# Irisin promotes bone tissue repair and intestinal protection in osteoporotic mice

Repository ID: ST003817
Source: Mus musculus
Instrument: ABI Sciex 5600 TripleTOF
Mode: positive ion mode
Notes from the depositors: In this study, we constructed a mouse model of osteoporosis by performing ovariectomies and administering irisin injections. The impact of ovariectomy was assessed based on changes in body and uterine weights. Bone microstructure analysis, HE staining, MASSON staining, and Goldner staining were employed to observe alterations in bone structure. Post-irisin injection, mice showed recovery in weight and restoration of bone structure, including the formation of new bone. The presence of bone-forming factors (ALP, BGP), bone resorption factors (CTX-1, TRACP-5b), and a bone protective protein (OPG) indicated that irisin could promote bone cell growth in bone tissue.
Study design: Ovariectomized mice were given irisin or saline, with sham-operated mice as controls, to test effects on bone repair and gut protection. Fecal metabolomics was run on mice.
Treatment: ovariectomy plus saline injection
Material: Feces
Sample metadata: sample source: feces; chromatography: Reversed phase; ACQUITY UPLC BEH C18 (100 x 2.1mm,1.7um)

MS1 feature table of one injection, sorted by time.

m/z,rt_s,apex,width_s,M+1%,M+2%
234.1337,151,1.0e6,5,-,-
148.0392,151,9.9e5,6,-,-
453.0605,151,9.7e5,4,-,-
347.1236,151,9.6e5,6,-,-
237.1487,151,9.1e5,6,-,-
144.0443,151,7.2e5,5,-,-
350.1712,151,7.1e5,17,-,-
144.0205,151,7.0e5,9,-,-
215.0549,151,6.8e5,4,-,-
294.1543,151,6.5e5,11,-,-
359.1813,151,6.5e5,9,-,-
342.2024,151,6.2e5,14,-,-
173.5391,152,4.2e6,8,19,-
227.0337,152,3.7e6,5,23,-
370.2337,152,3.6e6,4,-,-
330.5606,152,3.0e6,4,39,-
469.0329,152,2.6e6,4,-,-
302.2074,152,2.1e6,6,-,-
219.0450,152,1.2e6,6,-,-
660.1141,152,1.1e6,3,-,-
220.1696,152,1.1e6,12,-,-
185.0472,152,8.0e5,9,-,-
344.1454,152,7.2e5,6,-,-
320.1610,152,6.9e5,12,-,-
129.1023,152,6.7e5,15,-,-
459.0776,152,6.4e5,4,-,-
174.0551,152,6.2e5,5,-,-
319.2016,153,3.8e6,5,26,-
156.5451,153,2.4e6,9,16,-
191.1542,153,2.1e6,6,-,-
303.0063,153,1.9e6,8,-,-
346.1764,153,1.8e6,4,-,-
153.0258,153,1.4e6,8,-,-
599.3897,153,1.4e6,4,-,-
172.0968,153,1.2e6,11,-,-
206.0449,153,1.0e6,9,-,-
334.1764,153,1.0e6,14,-,-
190.1438,153,9.5e5,4,-,-
161.0119,153,8.9e5,9,-,-
372.1862,153,8.3e5,6,-,-
506.1922,153,8.1e5,4,-,-
289.1260,153,7.8e5,9,-,-
270.0353,153,7.7e5,8,-,-
289.1759,153,7.7e5,12,-,-
267.1441,153,7.0e5,11,-,-
353.1708,153,6.8e5,7,-,-
299.1966,153,6.4e5,5,-,-
372.1291,153,6.4e5,4,-,-
307.9852,153,6.0e5,6,-,-
346.1973,154,8.5e5,7,-,-
327.1701,154,7.8e5,3,-,-
388.2541,154,6.1e6,5,18,-
393.2098,154,4.3e6,5,18,-
178.0499,154,3.8e6,12,13,-
371.2277,154,2.0e6,7,-,-
237.1598,154,1.3e6,15,-,-
409.1838,154,1.2e6,4,-,-
262.1284,154,8.2e5,4,-,-
270.1339,154,7.3e5,9,-,-
272.1856,155,2.5e6,4,-,-
236.1646,155,2.4e6,5,-,-
284.1705,155,1.1e6,12,-,-
204.1596,155,6.6e5,7,-,-
315.1668,155,6.1e5,9,-,-
377.1455,156,4.3e6,4,19,-
252.1232,156,2.7e6,12,-,-
234.1700,156,1.4e6,7,-,-
229.0972,156,8.4e5,6,-,-
259.1655,156,7.3e5,10,-,-
278.1858,156,6.0e5,4,-,-
262.1189,157,1.9e6,6,-,-
154.0498,157,1.4e6,7,-,-
285.1236,157,1.1e6,7,-,-
274.2013,157,7.8e5,4,-,-
112.0759,157,7.1e5,12,-,-
288.1345,157,6.5e5,5,-,-
402.2338,157,7.4e5,7,-,-
407.1901,157,7.0e5,7,-,-
239.1392,158,2.1e6,10,-,-
446.2387,158,1.6e6,4,-,-
441.2231,158,1.0e6,7,-,-
99.0140,158,8.6e5,12,-,-
291.1730,158,8.1e5,4,-,-
371.1964,158,7.6e5,7,-,-
176.1434,158,7.5e5,15,-,-
244.0970,158,6.9e5,5,-,-
333.1337,159,2.8e6,4,21,-
225.0726,159,1.9e6,4,-,-
307.2382,159,1.6e6,4,-,-
604.3228,159,1.6e6,6,33,-
355.1362,159,1.1e6,4,-,-
360.1922,159,7.0e5,12,-,-
325.1397,159,6.8e5,5,-,-
194.1541,159,3.9e6,4,13,-
317.1388,159,3.2e6,4,16,-
138.0550,159,1.7e6,8,-,-
113.0963,159,1.3e6,9,-,-
275.1392,159,1.3e6,4,-,-
360.2387,159,1.1e6,7,-,-
249.1235,159,9.8e5,4,-,-
